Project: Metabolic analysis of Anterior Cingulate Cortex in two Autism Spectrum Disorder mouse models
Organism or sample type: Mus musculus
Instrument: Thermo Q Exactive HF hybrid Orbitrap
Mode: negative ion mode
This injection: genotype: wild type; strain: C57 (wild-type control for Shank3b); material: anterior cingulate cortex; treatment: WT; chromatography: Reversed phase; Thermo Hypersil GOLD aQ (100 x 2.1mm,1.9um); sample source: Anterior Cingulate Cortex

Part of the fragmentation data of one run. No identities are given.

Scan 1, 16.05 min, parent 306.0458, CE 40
+++ (above 50% of base peak): m/z 288.0347; 174.0251; 175.0207; 277.9451
++ (15-50%): m/z 63.0131

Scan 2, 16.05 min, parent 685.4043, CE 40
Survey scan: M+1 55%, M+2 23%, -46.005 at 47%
+++ (above 50% of base peak): m/z 381.1603; 625.3826
++ (15-50%): m/z 363.1496
+ (below 15%): m/z 365.1285; 210.9564; 423.1166; 441.1272; 459.1364; 302.3044; 270.9247; 381.2166; 449.3311; 296.0973; 152.0909

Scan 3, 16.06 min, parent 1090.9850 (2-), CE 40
+++ (above 50% of base peak): m/z 1090.9825
++ (15-50%): m/z 290.0887
+ (below 15%): m/z 302.3032; 1892.8347; 1891.8553; 1890.8376; 637.0972; 638.1009; 291.0944; 347.0063; 2073.0076; 1267.5345; 1191.5934; 831.2264

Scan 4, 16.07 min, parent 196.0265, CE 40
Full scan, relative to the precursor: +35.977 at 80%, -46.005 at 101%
+++ (above 50% of base peak): m/z 132.0136; 133.0094
++ (15-50%): m/z 176.0202; 189.5878; 99.6358; 55.1786; 67.7274; 58.6589; 74.2371; 89.5667; 60.8635; 93.2710; 78.6445

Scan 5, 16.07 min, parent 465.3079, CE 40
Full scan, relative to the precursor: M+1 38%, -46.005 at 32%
+++ (above 50% of base peak): m/z 59.0141; 302.2949
++ (15-50%): m/z 405.2849; 292.2704

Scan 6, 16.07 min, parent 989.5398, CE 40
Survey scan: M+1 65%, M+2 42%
+++ (above 50% of base peak): m/z 501.0929
++ (15-50%): m/z 745.3060; 302.3018; 727.3003
+ (below 15%): m/z 302.2651; 277.8229; 871.1052; 391.9573; 862.1708; 153.1148; 279.0777

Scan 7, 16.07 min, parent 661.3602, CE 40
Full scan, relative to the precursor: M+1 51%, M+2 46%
+++ (above 50% of base peak): m/z 302.2901
++ (15-50%): m/z 100.1281; 302.3246; 381.1549; 73.0075

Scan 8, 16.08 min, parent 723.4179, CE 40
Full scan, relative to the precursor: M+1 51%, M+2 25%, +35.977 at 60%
+++ (above 50% of base peak): m/z 479.1945
+ (below 15%): m/z 169.5435; 302.2857; 117.3560; 92.4457; 122.5075; 78.8938

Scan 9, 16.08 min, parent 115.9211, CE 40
+++ (above 50% of base peak): m/z 115.9210
++ (15-50%): m/z 99.9261
+ (below 15%): m/z 100.9263

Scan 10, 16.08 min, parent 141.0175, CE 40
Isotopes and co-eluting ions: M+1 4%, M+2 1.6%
+++ (above 50% of base peak): m/z 59.0140
++ (15-50%): m/z 73.0634; 118.9114

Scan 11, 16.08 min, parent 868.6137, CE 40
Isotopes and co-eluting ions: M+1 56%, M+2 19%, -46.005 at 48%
+++ (above 50% of base peak): m/z 255.2337; 331.2640; 794.5780
++ (15-50%): m/z 281.2498; 302.3117; 78.9594; 302.2692; 303.2357; 744.5476
+ (below 15%): m/z 129.9035; 168.0447; 201.1866; 162.1828; 152.8085

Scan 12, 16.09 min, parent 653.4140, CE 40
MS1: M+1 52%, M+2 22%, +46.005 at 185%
+++ (above 50% of base peak): m/z 409.1922; 653.4138
++ (15-50%): m/z 302.2818
+ (below 15%): m/z 199.8817; 125.0837; 380.8239; 173.7975; 274.1435

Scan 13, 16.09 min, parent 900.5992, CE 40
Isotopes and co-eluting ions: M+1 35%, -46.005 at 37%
+++ (above 50% of base peak): m/z 141.0174
+ (below 15%): m/z 530.9799; 298.3480; 484.0227; 387.4239

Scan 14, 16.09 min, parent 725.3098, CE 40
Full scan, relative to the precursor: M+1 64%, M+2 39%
+++ (above 50% of base peak): m/z 302.2994; 725.3071
++ (15-50%): m/z 116.9292; 225.1799; 707.9240; 57.0528; 618.3150; 281.2481; 430.6853

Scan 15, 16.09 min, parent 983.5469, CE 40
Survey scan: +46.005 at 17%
+++ (above 50% of base peak): m/z 115.9211
++ (15-50%): m/z 130.9444
+ (below 15%): m/z 739.3755; 666.1387; 372.2844

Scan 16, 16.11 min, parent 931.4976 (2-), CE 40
+++ (above 50% of base peak): m/z 931.4984
++ (15-50%): m/z 290.0896
+ (below 15%): m/z 1572.8655; 629.8561; 451.3258; 625.8055; 407.4482; 197.8494; 790.4203; 144.8201; 144.3895; 140.0228

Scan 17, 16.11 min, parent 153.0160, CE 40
+++ (above 50% of base peak): m/z 133.0097
++ (15-50%): m/z 153.0165
+ (below 15%): m/z 78.9593; 134.0092; 89.0029; 130.0782

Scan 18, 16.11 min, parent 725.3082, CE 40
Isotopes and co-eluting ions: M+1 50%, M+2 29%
+++ (above 50% of base peak): m/z 725.3073
++ (15-50%): m/z 481.1977; 302.3034; 116.9280; 159.8678; 552.9951; 272.3112; 321.1191; 213.8907; 124.8348; 55.9119

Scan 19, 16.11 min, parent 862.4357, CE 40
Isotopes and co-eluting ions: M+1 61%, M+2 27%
+++ (above 50% of base peak): m/z 78.9591; 302.3011
++ (15-50%): m/z 255.2339; 862.4311; 99.9263; 446.2950; 85.8996; 179.8941; 307.8696; 94.9457

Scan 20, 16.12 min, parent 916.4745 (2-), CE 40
+++ (above 50% of base peak): m/z 916.4664
++ (15-50%): m/z 290.0889; 302.2821; 1542.8507; 255.2338
+ (below 15%): m/z 281.2510; 755.4865; 842.5540; 152.9964; 673.4868; 302.3175; 699.4821; 617.8862; 146.2528

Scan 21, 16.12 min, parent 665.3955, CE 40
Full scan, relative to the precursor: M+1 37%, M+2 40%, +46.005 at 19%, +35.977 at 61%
+++ (above 50% of base peak): m/z 302.2780; 665.3945; 651.3754
++ (15-50%): m/z 421.1690; 51.9614; 650.1438

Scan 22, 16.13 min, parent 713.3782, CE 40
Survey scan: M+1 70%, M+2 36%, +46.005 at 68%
+++ (above 50% of base peak): m/z 713.3800
++ (15-50%): m/z 87.0091; 469.1562; 73.0682; 172.9418; 287.0969; 292.7185

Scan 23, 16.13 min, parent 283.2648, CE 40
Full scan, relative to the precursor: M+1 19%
+++ (above 50% of base peak): m/z 283.2652
+ (below 15%): m/z 70.8160

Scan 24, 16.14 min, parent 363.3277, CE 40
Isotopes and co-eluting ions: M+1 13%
+++ (above 50% of base peak): m/z 363.3280
++ (15-50%): m/z 302.3056
+ (below 15%): m/z 354.6533; 214.0414; 196.0387; 80.0746

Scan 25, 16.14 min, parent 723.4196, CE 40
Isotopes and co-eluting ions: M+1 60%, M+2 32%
+++ (above 50% of base peak): m/z 479.1961
++ (15-50%): m/z 302.3055
+ (below 15%): m/z 702.2816; 95.0461; 338.9659; 190.0955; 200.1725

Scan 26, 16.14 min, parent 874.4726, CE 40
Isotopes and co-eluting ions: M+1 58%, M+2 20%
+++ (above 50% of base peak): m/z 78.9593; 302.2814
++ (15-50%): m/z 196.8953; 179.8923; 164.0502; 635.4144

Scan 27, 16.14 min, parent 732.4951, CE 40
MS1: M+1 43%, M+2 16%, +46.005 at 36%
+++ (above 50% of base peak): m/z 255.2341; 302.2847; 78.9592
++ (15-50%): m/z 281.2498; 125.0017; 292.2871; 433.8098; 101.1391; 110.9858; 149.1858; 61.9212

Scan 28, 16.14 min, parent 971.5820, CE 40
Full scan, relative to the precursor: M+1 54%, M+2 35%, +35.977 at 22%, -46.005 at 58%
+++ (above 50% of base peak): m/z 911.5641
++ (15-50%): m/z 302.2848; 727.3011; 614.3495; 475.0402; 108.9242; 664.2538

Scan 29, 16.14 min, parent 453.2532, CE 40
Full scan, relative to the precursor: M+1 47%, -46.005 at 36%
+++ (above 50% of base peak): m/z 59.0141
++ (15-50%): m/z 102.9279; 234.8638; 109.8682; 187.1604; 78.9593

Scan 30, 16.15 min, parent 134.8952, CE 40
+++ (above 50% of base peak): m/z 134.8950
+ (below 15%): m/z 99.9261; 120.9774; 58.9963

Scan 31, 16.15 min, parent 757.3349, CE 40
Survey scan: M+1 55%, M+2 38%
+++ (above 50% of base peak): m/z 115.9210
++ (15-50%): m/z 130.9445
+ (below 15%): m/z 302.2954; 100.9337; 343.9733; 149.1287; 73.0733; 129.9075; 152.9953

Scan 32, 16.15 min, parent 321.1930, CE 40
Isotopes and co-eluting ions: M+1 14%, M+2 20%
+++ (above 50% of base peak): m/z 321.1926
++ (15-50%): m/z 76.9703; 303.1823
+ (below 15%): m/z 287.1523; 150.9889; 94.9809; 305.1592; 140.1264; 189.2076

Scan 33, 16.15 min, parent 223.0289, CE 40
+++ (above 50% of base peak): m/z 223.0292
+ (below 15%): m/z 74.9911; 149.0102; 206.9977; 93.0015; 131.1022

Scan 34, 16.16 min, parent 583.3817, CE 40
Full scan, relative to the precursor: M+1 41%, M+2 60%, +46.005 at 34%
+++ (above 50% of base peak): m/z 302.2836
++ (15-50%): m/z 90.2177; 211.9985

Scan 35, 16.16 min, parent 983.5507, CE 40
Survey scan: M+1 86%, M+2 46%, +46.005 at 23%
+++ (above 50% of base peak): m/z 115.9210
++ (15-50%): m/z 130.9445; 302.3015
+ (below 15%): m/z 178.8390; 462.7821; 245.1301

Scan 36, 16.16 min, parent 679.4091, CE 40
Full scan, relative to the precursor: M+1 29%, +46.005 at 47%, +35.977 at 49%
+++ (above 50% of base peak): m/z 53.9025; 61.5524; 99.2040; 247.3544; 55.8173

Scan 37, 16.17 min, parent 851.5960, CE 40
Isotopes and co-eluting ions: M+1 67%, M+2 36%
+++ (above 50% of base peak): m/z 607.3721; 851.5968
++ (15-50%): m/z 363.1509; 591.3387
+ (below 15%): m/z 437.1675; 302.3015; 267.0846; 175.0682; 140.1548

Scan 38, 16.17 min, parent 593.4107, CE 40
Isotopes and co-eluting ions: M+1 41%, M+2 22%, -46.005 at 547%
+++ (above 50% of base peak): m/z 565.7800; 302.3041; 481.9126; 300.8663

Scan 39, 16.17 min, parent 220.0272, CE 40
+++ (above 50% of base peak): m/z 220.0269
+ (below 15%): m/z 89.0029; 88.0061; 89.9902; 129.9012; 117.1055

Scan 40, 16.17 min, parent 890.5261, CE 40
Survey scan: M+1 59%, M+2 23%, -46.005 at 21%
+++ (above 50% of base peak): m/z 115.9211
++ (15-50%): m/z 130.9447
+ (below 15%): m/z 302.3074; 100.9340; 302.2668; 197.9137; 105.0132; 311.9940; 209.8510

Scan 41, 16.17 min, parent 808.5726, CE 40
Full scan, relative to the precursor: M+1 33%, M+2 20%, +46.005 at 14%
+++ (above 50% of base peak): m/z 255.2337
++ (15-50%): m/z 78.9595; 302.2686; 302.3098; 419.2559; 625.5723; 600.7371; 354.8700; 281.2500; 141.8853; 172.9622; 585.7670; 78.0246; 130.9679

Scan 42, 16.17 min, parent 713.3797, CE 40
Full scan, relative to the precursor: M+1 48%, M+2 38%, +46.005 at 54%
+++ (above 50% of base peak): m/z 713.3780
++ (15-50%): m/z 87.0091; 302.2928; 72.9323; 469.1622; 92.9860; 223.7997; 479.7883; 231.7967; 189.0800; 53.0060; 118.8580; 63.9365

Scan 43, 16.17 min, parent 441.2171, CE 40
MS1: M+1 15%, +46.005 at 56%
+++ (above 50% of base peak): m/z 196.9955
++ (15-50%): m/z 339.3151; 391.1768; 55.3482; 131.5656

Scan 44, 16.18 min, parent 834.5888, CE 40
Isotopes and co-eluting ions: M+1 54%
+++ (above 50% of base peak): m/z 78.9593; 283.2651; 281.2493; 152.9963; 419.2575; 255.2338
++ (15-50%): m/z 747.4979; 699.4993; 125.0014; 437.2680
+ (below 15%): m/z 96.9698; 302.2940; 327.2320; 463.2232

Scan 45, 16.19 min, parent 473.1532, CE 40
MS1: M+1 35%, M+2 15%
+++ (above 50% of base peak): m/z 473.1524
++ (15-50%): m/z 228.9309; 302.2889; 423.1157
+ (below 15%): m/z 455.1411; 270.9238; 425.0935; 441.1261; 101.1346; 214.9173; 80.9653; 417.0816; 267.9385; 112.9553

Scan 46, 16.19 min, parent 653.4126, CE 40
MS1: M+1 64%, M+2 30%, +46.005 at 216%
+++ (above 50% of base peak): m/z 409.1915; 302.2955
++ (15-50%): m/z 653.4090
+ (below 15%): m/z 640.5001; 197.2058; 230.9203

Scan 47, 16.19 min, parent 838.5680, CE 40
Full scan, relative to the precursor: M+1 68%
+++ (above 50% of base peak): m/z 78.9596; 283.2647; 281.2482; 302.2827
++ (15-50%): m/z 751.5280; 331.2641; 152.9961; 59.0140; 419.2573; 327.2325; 480.4058; 322.0718; 189.8048; 237.0646

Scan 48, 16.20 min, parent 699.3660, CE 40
+++ (above 50% of base peak): m/z 281.2494; 255.2337
++ (15-50%): m/z 699.3627
+ (below 15%): m/z 78.9595; 395.1749; 455.1422; 302.2888; 639.3931; 423.1165; 363.1498; 122.9859; 435.2543; 284.9387; 208.9158

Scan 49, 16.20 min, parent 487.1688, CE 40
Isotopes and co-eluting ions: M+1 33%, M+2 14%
+++ (above 50% of base peak): m/z 487.1690
++ (15-50%): m/z 455.1413
+ (below 15%): m/z 423.1143; 242.9451; 473.1513; 284.9389; 228.9316; 471.1342; 469.1599; 145.8534; 386.9997; 302.2856

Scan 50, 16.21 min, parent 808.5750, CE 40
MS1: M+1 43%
+++ (above 50% of base peak): m/z 255.2343; 78.9596
++ (15-50%): m/z 732.5637; 283.2663; 152.9968; 194.1565; 92.0388; 348.1743; 131.9859

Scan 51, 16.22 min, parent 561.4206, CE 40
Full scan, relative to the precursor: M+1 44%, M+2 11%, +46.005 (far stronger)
+++ (above 50% of base peak): m/z 561.4208
++ (15-50%): m/z 302.3019
+ (below 15%): m/z 317.1982; 243.2168; 67.0977; 108.9163; 406.4092; 469.2874

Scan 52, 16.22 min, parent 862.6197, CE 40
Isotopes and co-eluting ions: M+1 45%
+++ (above 50% of base peak): m/z 78.9593; 281.2491; 283.2648
++ (15-50%): m/z 255.2334; 727.5265; 179.8921; 83.8779; 69.9012

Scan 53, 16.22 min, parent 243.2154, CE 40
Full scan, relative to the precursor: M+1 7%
+++ (above 50% of base peak): m/z 243.2159
+ (below 15%): m/z 172.6660; 119.8230; 81.7737; 142.9244; 133.5762; 51.2259; 126.6510

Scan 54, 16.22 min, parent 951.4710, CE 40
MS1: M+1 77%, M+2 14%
+++ (above 50% of base peak): m/z 951.4674; 78.9593; 283.2665; 302.2786
++ (15-50%): m/z 703.7592; 737.8668; 907.5458; 259.8279; 781.8757; 76.9960

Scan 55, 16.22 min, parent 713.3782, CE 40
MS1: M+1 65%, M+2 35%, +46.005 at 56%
+++ (above 50% of base peak): m/z 713.3785
++ (15-50%): m/z 87.0089; 316.3367; 92.0105; 158.1308; 299.8177

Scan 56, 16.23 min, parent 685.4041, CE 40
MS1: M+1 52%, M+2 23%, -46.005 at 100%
+++ (above 50% of base peak): m/z 381.1603
++ (15-50%): m/z 625.3829; 363.1493; 302.2879
+ (below 15%): m/z 441.1262; 210.9553; 423.1158; 365.1291; 78.9592; 270.9213; 158.8843; 663.3712; 167.9321; 69.0915

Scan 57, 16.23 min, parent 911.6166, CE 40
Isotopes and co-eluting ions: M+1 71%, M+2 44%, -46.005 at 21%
+++ (above 50% of base peak): m/z 607.3708; 851.5866
++ (15-50%): m/z 302.2796; 284.9772; 302.3124; 82.0402

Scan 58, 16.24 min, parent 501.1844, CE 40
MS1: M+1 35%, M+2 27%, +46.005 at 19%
+++ (above 50% of base peak): m/z 501.1826
++ (15-50%): m/z 469.1532; 417.5009; 217.1159; 398.0339; 253.3205

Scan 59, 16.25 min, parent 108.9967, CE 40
+++ (above 50% of base peak): m/z 76.9704
++ (15-50%): m/z 108.9965; 94.9810
+ (below 15%): m/z 60.9754; 90.9858; 51.9140; 80.0870

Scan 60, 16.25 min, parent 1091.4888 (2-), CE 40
+++ (above 50% of base peak): m/z 1091.4856; 290.0884
++ (15-50%): m/z 302.2908; 1892.8752
+ (below 15%): m/z 1893.8921; 637.1047; 638.1085; 1898.0679; 1891.8833; 167.4575; 414.7543; 606.1777; 194.1770
